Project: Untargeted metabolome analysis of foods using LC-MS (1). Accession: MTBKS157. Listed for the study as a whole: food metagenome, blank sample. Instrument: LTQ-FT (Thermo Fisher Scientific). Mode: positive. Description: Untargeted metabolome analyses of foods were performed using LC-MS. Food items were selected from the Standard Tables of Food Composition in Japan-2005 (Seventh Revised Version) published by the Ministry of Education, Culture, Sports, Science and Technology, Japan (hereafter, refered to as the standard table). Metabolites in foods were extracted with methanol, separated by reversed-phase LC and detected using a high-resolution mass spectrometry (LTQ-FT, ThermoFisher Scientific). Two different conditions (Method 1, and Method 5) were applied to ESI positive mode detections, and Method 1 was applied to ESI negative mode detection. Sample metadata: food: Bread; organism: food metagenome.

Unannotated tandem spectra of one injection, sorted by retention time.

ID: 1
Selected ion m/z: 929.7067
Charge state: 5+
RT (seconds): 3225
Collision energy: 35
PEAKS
891.011 = 20
1032.751 = 59
1085.147 = 49
1879.496 = 21
1886.223 = 56
1936.703 = 93
1947.286 = 22
1975.423 = 31
1991.528 = 100
1993.115 = 24

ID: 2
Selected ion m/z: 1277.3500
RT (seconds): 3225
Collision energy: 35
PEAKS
453.328 = 28
641.055 = 42
922.453 = 38
958.454 = 27
986.578 = 62
1077.188 = 99
1140.805 = 100
1241.746 = 34
1255.304 = 46
1259.855 = 31

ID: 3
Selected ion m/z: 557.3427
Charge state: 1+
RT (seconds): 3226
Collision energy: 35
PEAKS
473.392 = 33
485.273 = 4
503.402 = 30
521.303 = 17
539.374 = 100

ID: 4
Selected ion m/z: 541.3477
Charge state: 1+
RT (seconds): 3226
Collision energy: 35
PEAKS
457.390 = 20
487.398 = 17
505.328 = 17
523.425 = 100

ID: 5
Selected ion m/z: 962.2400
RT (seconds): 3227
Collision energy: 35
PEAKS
586.092 = 11
606.360 = 14
655.531 = 10
840.313 = 12
880.399 = 10
899.309 = 10
923.134 = 100
929.042 = 20
942.261 = 32
947.308 = 31

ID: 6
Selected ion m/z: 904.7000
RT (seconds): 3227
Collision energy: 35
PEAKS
707.257 = 8
782.685 = 9
801.085 = 9
846.436 = 19
860.867 = 13
865.917 = 100
867.771 = 7
877.409 = 25
883.385 = 49
884.604 = 23

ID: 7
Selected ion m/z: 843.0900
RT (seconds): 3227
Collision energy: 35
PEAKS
277.076 = 9
358.263 = 12
709.501 = 18
760.116 = 9
766.747 = 11
816.145 = 42
817.799 = 19
826.343 = 100
829.038 = 68
832.582 = 32

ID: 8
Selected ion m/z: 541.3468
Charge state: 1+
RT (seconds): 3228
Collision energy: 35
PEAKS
457.496 = 20
487.404 = 18
505.305 = 13
523.347 = 100

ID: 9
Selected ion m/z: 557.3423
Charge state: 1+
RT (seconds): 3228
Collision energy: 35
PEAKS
473.368 = 28
474.381 = 13
485.402 = 3
503.425 = 23
504.413 = 10
521.287 = 17
522.367 = 7
539.372 = 100
540.383 = 36

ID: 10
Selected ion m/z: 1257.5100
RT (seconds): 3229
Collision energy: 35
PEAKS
478.281 = 33
528.228 = 34
918.677 = 59
934.468 = 71
1070.305 = 69
1086.285 = 58
1111.053 = 53
1196.372 = 72
1222.823 = 100
1238.679 = 47

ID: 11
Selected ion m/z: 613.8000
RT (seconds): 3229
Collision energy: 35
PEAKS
385.124 = 94
468.212 = 34
499.380 = 34
515.562 = 29
516.330 = 42
531.647 = 100
543.188 = 34
571.532 = 35
595.810 = 51
605.522 = 36

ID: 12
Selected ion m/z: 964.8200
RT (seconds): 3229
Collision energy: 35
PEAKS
461.487 = 65
554.135 = 89
711.940 = 84
742.483 = 58
755.049 = 91
889.034 = 92
907.690 = 92
925.629 = 100
928.340 = 96
946.499 = 94
